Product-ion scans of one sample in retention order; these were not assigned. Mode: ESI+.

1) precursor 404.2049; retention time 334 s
```
105.075;1.00
121.068;0.51
111.050;0.17
122.071;0.13
91.056;0.12
106.078;0.08
103.060;0.07
168.050;0.07
268.886;0.06
147.066;0.05
109.104;0.05
119.088;0.05
143.163;0.05
147.084;0.05
```

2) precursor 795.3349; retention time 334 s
```
409.161;1.00
129.104;0.32
410.176;0.21
231.076;0.14
411.167;0.13
296.120;0.10
110.077;0.08
84.086;0.08
86.102;0.08
183.153;0.08
173.053;0.08
187.148;0.07
195.091;0.07
233.157;0.07
```

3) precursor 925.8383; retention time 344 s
```
922.011;1.00
923.014;0.41
924.010;0.14
787.875;0.06
921.855;0.05
675.318;0.05
185.167;0.04
130.052;0.04
132.990;0.04
186.090;0.04
289.152;0.04
578.273;0.04
617.305;0.04
218.147;0.04
```

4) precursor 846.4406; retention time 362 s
```
437.192;1.00
415.213;0.73
119.090;0.57
281.142;0.43
135.083;0.23
416.221;0.14
438.199;0.10
807.994;0.10
130.058;0.09
135.003;0.08
433.253;0.07
110.075;0.06
385.273;0.06
120.091;0.06
```

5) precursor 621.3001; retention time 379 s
```
540.005;1.00
477.987;0.50
184.069;0.47
540.306;0.40
135.118;0.35
413.979;0.33
361.271;0.32
269.232;0.30
619.275;0.28
283.024;0.25
290.928;0.24
558.013;0.21
337.102;0.20
82.076;0.19
```

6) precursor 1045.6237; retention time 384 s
```
520.337;1.00
104.111;0.48
521.339;0.47
542.322;0.39
544.336;0.34
184.079;0.24
590.324;0.21
568.337;0.19
566.331;0.18
545.334;0.14
569.347;0.13
522.347;0.13
483.250;0.13
520.244;0.09
```

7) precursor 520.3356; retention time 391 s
```
184.075;1.00
104.111;0.19
313.271;0.14
146.983;0.13
185.078;0.08
459.247;0.05
125.003;0.05
337.271;0.04
86.101;0.04
```

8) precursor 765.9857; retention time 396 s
```
518.318;1.00
104.111;0.36
519.321;0.30
496.338;0.08
520.330;0.06
459.240;0.06
184.072;0.06
105.113;0.05
518.258;0.04
460.255;0.03
```

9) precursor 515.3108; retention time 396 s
```
459.246;1.00
104.111;0.40
460.249;0.08
146.983;0.07
313.273;0.07
```

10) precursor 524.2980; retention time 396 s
```
184.075;1.00
104.111;0.86
496.336;0.50
478.328;0.46
300.011;0.34
185.077;0.32
497.343;0.20
282.006;0.18
339.296;0.15
494.233;0.12
479.326;0.12
240.103;0.11
337.279;0.11
224.105;0.10
```

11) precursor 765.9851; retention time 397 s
```
518.319;1.00
519.322;0.40
104.111;0.34
184.072;0.32
496.337;0.17
625.519;0.08
102.063;0.08
626.508;0.07
459.255;0.06
586.305;0.06
146.992;0.06
209.072;0.06
460.223;0.06
674.367;0.06
```

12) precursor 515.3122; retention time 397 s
```
459.246;1.00
104.111;0.40
146.983;0.08
460.249;0.07
313.272;0.05
86.102;0.04
```

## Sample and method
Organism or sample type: Mus musculus
MS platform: maXis 4G
Study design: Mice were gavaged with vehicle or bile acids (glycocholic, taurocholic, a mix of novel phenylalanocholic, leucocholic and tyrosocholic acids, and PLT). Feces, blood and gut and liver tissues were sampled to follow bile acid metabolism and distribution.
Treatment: PLT bile acid gavage
Extract: methanol-water (7:3)
Material: esophagus
Study: Bile acids gavage experiment
